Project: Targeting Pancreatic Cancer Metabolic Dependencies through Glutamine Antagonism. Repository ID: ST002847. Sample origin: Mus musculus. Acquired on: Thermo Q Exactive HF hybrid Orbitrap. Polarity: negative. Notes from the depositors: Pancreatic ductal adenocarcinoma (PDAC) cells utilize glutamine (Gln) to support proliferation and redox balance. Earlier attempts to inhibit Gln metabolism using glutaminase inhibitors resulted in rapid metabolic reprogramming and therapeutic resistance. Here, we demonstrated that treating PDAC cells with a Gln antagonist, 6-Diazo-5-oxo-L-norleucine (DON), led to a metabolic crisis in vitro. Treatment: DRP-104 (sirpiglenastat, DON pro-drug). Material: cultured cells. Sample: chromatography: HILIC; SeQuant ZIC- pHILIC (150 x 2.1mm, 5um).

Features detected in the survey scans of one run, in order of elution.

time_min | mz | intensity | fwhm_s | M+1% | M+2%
23.15 | 121.8370 | 2.6e4 | 12 | - | -
23.20 | 214.8317 | 3.6e4 | 257 | - | -
23.22 | 94.9626 | 1.3e5 | 7 | - | -
23.22 | 172.9154 | 6.3e4 | 12 | - | -
23.22 | 91.0050 | 5.5e4 | 12 | - | -
23.22 | 127.9825 | 4.4e4 | 12 | - | -
23.22 | 158.9429 | 3.7e4 | 61 | - | -
23.22 | 166.0142 | 3.2e4 | 12 | - | -
23.22 | 154.9110 | 2.9e4 | 12 | - | -
23.29 | 93.0176 | 4.3e4 | 54 | - | -
23.29 | 77.9684 | 3.1e4 | 20 | - | -
23.31 | 114.9349 | 1.6e5 | 8 | - | -
23.31 | 94.9965 | 1.2e5 | 12 | - | -
23.31 | 172.9989 | 5.7e4 | 12 | - | -
23.31 | 312.0100 | 3.5e4 | 203 | - | -
23.31 | 166.0928 | 2.9e4 | 12 | - | -
23.31 | 76.9813 | 2.8e4 | 12 | - | -
23.33 | 156.9430 | 3.3e4 | 30 | - | -
23.38 | 139.0057 | 8.3e4 | 10 | - | -
23.38 | 155.9458 | 4.6e4 | 48 | - | -
23.38 | 314.8848 | 4.1e4 | 151 | - | -
23.38 | 250.9467 | 3.1e4 | 182 | - | -
23.40 | 132.8665 | 4.1e4 | 81 | - | -
23.40 | 116.9332 | 3.8e4 | 8 | - | -
23.40 | 154.9818 | 2.8e4 | 16 | - | -
23.42 | 191.0188 | 2.6e4 | 29 | - | -
23.42 | 206.0461 | 2.6e4 | 14 | - | -
23.45 | 114.9350 | 1.6e5 | 5 | - | -
23.45 | 172.9975 | 6.3e4 | 7 | - | -
23.45 | 91.0363 | 5.0e4 | 7 | - | -
23.45 | 128.0348 | 4.1e4 | 68 | - | -
23.47 | 172.9153 | 5.9e4 | 11 | - | -
23.47 | 127.9824 | 4.2e4 | 11 | - | -
23.47 | 154.9111 | 2.7e4 | 26 | - | -
23.49 | 139.0058 | 8.6e4 | 14 | - | -
23.49 | 76.9565 | 3.0e4 | 23 | - | -
23.52 | 94.9626 | 1.2e5 | 26 | - | -
23.56 | 166.0154 | 2.8e4 | 16 | - | -
23.56 | 76.9569 | 2.7e4 | 12 | - | -
23.59 | 114.9350 | 1.7e5 | 26 | - | -
23.59 | 77.9683 | 4.8e4 | 11 | 10 | -
23.59 | 121.8427 | 2.6e4 | 11 | - | -
23.61 | 91.0053 | 5.5e4 | 16 | - | -
23.61 | 172.9163 | 5.4e4 | 11 | - | -
23.61 | 172.9991 | 4.5e4 | 16 | - | -
23.61 | 91.0370 | 4.0e4 | 16 | - | -
23.61 | 127.9830 | 3.9e4 | 11 | - | -
23.63 | 78.9578 | 1.8e5 | 42 | - | -
23.63 | 77.9687 | 3.8e4 | 7 | - | -
23.65 | 244.9048 | 4.1e4 | 220 | - | -
23.65 | 167.0567 | 3.4e4 | 45 | - | -
23.68 | 128.0357 | 3.3e4 | 15 | - | -
23.72 | 94.9625 | 1.2e5 | 15 | - | -
23.72 | 166.0143 | 3.3e4 | 33 | - | -
23.74 | 205.8314 | 6.2e4 | 289 | - | -
23.74 | 155.9461 | 3.3e4 | 35 | - | -
23.77 | 94.9959 | 1.2e5 | 7 | - | -
23.77 | 76.9809 | 2.9e4 | 16 | - | -
23.79 | 77.9684 | 3.3e4 | 12 | - | -
23.81 | 310.8766 | 3.0e4 | 75 | - | -
23.83 | 146.9648 | 3.6e4 | 24 | - | -
23.83 | 77.9680 | 3.2e4 | 19 | - | -
23.90 | 264.9074 | 3.8e4 | 55 | - | -
23.92 | 168.0491 | 2.7e4 | 33 | - | -
23.95 | 114.9350 | 1.8e5 | 12 | - | -
23.95 | 94.9626 | 1.1e5 | 7 | - | -
23.97 | 94.9960 | 1.1e5 | 29 | - | -
23.99 | 139.0058 | 5.7e4 | 15 | - | -
24.04 | 121.8422 | 2.6e4 | 11 | - | -
24.13 | 140.9769 | 7.6e4 | 31 | - | -
24.13 | 77.9684 | 3.6e4 | 20 | - | -
24.13 | 168.0491 | 2.8e4 | 32 | - | -
24.15 | 94.9625 | 1.1e5 | 36 | - | -
24.15 | 170.9959 | 8.1e4 | 18 | - | -
24.17 | 91.0055 | 5.1e4 | 19 | - | -
24.17 | 350.8689 | 3.2e4 | 44 | - | -
24.17 | 170.0199 | 3.0e4 | 86 | - | -
24.20 | 370.8713 | 3.4e4 | 40 | - | -
24.20 | 166.0916 | 3.2e4 | 25 | - | -
24.20 | 167.0567 | 3.1e4 | 33 | - | -
24.22 | 94.9963 | 1.1e5 | 15 | - | -
24.22 | 304.8998 | 2.9e4 | 46 | - | -
24.24 | 165.0186 | 3.4e4 | 15 | - | -
24.27 | 77.9683 | 3.3e4 | 14 | - | -
24.29 | 114.9349 | 1.7e5 | 22 | - | -
24.31 | 77.9678 | 2.7e4 | 6 | - | -
24.33 | 94.9630 | 9.1e4 | 11 | - | -
24.33 | 91.0370 | 4.1e4 | 10 | - | -
24.33 | 384.8741 | 3.4e4 | 17 | - | -
24.36 | 203.8334 | 6.2e4 | 264 | - | -
24.40 | 125.8986 | 1.7e5 | 55 | - | -
24.40 | 93.0001 | 1.6e5 | 188 | - | -
24.43 | 120.9710 | 3.0e4 | 56 | - | -
24.45 | 194.8678 | 1.1e5 | 304 | - | -
24.48 | 196.8659 | 9.9e4 | 903 | - | -
24.48 | 613.2947 | 2.7e4 | 7 | - | -
24.50 | 114.9003 | 3.3e4 | 35 | - | -
24.53 | 94.9965 | 4.4e4 | 13 | - | -
24.55 | 91.0050 | 6.7e4 | 23 | - | -
24.55 | 134.9720 | 3.2e4 | 9 | - | -
24.58 | 77.9886 | 1.6e5 | 10 | - | -
24.58 | 487.3573 | 1.1e5 | 12 | - | -
24.58 | 77.9538 | 7.6e4 | 25 | - | -
24.61 | 116.9331 | 6.5e4 | 165 | - | -
24.61 | 121.8661 | 6.2e4 | 8 | - | -
24.61 | 121.8176 | 5.7e4 | 8 | - | -
24.64 | 91.0362 | 8.1e4 | 18 | - | -
24.64 | 487.5462 | 7.3e4 | 7 | - | -
24.64 | 80.0233 | 5.7e4 | 14 | - | -
24.64 | 121.8499 | 4.0e4 | 12 | - | -
24.64 | 121.8281 | 3.6e4 | 11 | - | -
24.66 | 185.9751 | 1.3e5 | 24 | - | -
24.66 | 166.9167 | 1.2e5 | 20 | - | -
24.66 | 121.7990 | 1.1e5 | 11 | - | -
24.66 | 77.9450 | 6.7e4 | 29 | - | -
24.66 | 102.9885 | 5.9e4 | 24 | - | -
24.70 | 77.9891 | 1.8e5 | 7 | - | -
24.70 | 484.8481 | 1.6e5 | 23 | - | -
24.70 | 121.8869 | 1.2e5 | 28 | - | -
24.70 | 162.4678 | 1.2e5 | 23 | - | -
24.70 | 161.9507 | 9.5e4 | 21 | - | -
24.70 | 134.9717 | 9.4e4 | 30 | - | -
24.70 | 124.0001 | 7.6e4 | 22 | - | -
24.70 | 77.9814 | 6.6e4 | 22 | - | -
24.70 | 216.6085 | 6.5e4 | 23 | - | -
24.70 | 220.9175 | 6.0e4 | 18 | - | -
24.70 | 162.9349 | 5.7e4 | 9 | - | -
24.70 | 157.1219 | 4.8e4 | 38 | - | -
24.70 | 310.8762 | 4.4e4 | 16 | - | -
24.70 | 77.9512 | 4.1e4 | 16 | - | -
24.72 | 82.9733 | 1.8e5 | 16 | - | -
24.72 | 121.7963 | 1.6e5 | 14 | - | -
24.72 | 78.0009 | 1.6e5 | 17 | - | -
24.72 | 77.9780 | 1.3e5 | 18 | - | -
24.72 | 613.2970 | 1.3e5 | 14 | - | -
24.72 | 77.9947 | 9.4e4 | 13 | - | -
24.72 | 121.8523 | 9.3e4 | 25 | - | -
24.72 | 121.8605 | 8.8e4 | 26 | - | -
24.72 | 77.9547 | 8.8e4 | 9 | - | -
24.72 | 77.9927 | 8.0e4 | 25 | - | -
24.72 | 77.9619 | 7.1e4 | 15 | - | -
24.72 | 121.8162 | 6.7e4 | 28 | - | -
24.72 | 162.9845 | 6.3e4 | 28 | - | -
24.72 | 121.7752 | 6.3e4 | 20 | - | -
24.72 | 93.0175 | 5.7e4 | 90 | - | -
24.72 | 719.7617 | 5.4e4 | 22 | - | -
24.72 | 165.9720 | 5.2e4 | 20 | - | -
24.72 | 613.0711 | 4.4e4 | 9 | - | -
24.72 | 264.9077 | 3.8e4 | 12 | - | -
24.72 | 200.9563 | 3.1e4 | 19 | - | -
24.76 | 77.9558 | 1.8e5 | 16 | - | -
24.76 | 141.0066 | 1.8e5 | 25 | - | -
24.76 | 190.9539 | 1.4e5 | 9 | - | -
24.76 | 121.8513 | 1.4e5 | 9 | - | -
24.76 | 100.0001 | 1.3e5 | 18 | - | -
24.76 | 163.4522 | 1.2e5 | 23 | - | -
24.76 | 586.8152 | 1.2e5 | 18 | - | -
24.76 | 77.9844 | 1.1e5 | 18 | - | -
24.76 | 77.9640 | 1.0e5 | 24 | - | -
24.76 | 121.8563 | 1.0e5 | 14 | - | -
24.76 | 121.8386 | 9.8e4 | 20 | - | -
24.76 | 77.9834 | 9.8e4 | 17 | - | -
24.76 | 77.9627 | 9.5e4 | 7 | - | -
24.76 | 229.7528 | 9.5e4 | 27 | - | -
24.76 | 633.2919 | 9.3e4 | 11 | - | -
24.76 | 121.8125 | 9.3e4 | 17 | - | -
24.76 | 77.9850 | 9.2e4 | 19 | - | -
24.76 | 315.4003 | 9.2e4 | 24 | - | -
24.76 | 228.8059 | 7.3e4 | 26 | - | -
24.76 | 77.9978 | 7.2e4 | 15 | - | -
24.76 | 77.9648 | 7.2e4 | 26 | - | -
24.76 | 282.2513 | 7.1e4 | 12 | - | -
24.76 | 378.8854 | 7.1e4 | 20 | - | -
24.76 | 527.3287 | 7.0e4 | 17 | - | -
24.76 | 82.9722 | 6.9e4 | 20 | - | -
24.76 | 163.4121 | 6.8e4 | 20 | - | -
24.76 | 77.9743 | 6.4e4 | 24 | - | -
24.76 | 79.9975 | 6.2e4 | 31 | - | -
24.76 | 121.8241 | 6.1e4 | 22 | - | -
24.76 | 121.8812 | 6.0e4 | 15 | - | -
24.76 | 77.9721 | 5.9e4 | 26 | - | -
24.76 | 398.9743 | 5.0e4 | 21 | - | -
24.76 | 104.6393 | 3.9e4 | 24 | - | -
24.79 | 77.9798 | 1.9e5 | 9 | - | -
24.79 | 78.0016 | 1.7e5 | 17 | - | -
24.79 | 420.8627 | 1.5e5 | 17 | - | -
24.79 | 121.8537 | 1.4e5 | 20 | - | -
24.79 | 78.0027 | 1.3e5 | 10 | - | -
24.79 | 228.1137 | 1.1e5 | 24 | - | -
24.79 | 791.7360 | 1.0e5 | 17 | - | -
24.79 | 507.0363 | 8.9e4 | 15 | - | -
24.79 | 580.3102 | 8.3e4 | 13 | 84 | -
24.79 | 77.9460 | 7.1e4 | 11 | - | -
24.79 | 203.0038 | 6.2e4 | 14 | - | -
24.79 | 93.7147 | 6.0e4 | 21 | - | -
24.79 | 286.8893 | 5.8e4 | 23 | - | -
24.79 | 333.4501 | 5.7e4 | 26 | - | -
24.79 | 336.3503 | 5.4e4 | 20 | - | -
24.79 | 78.0240 | 5.2e4 | 12 | - | -
24.79 | 97.0043 | 4.9e4 | 24 | - | -
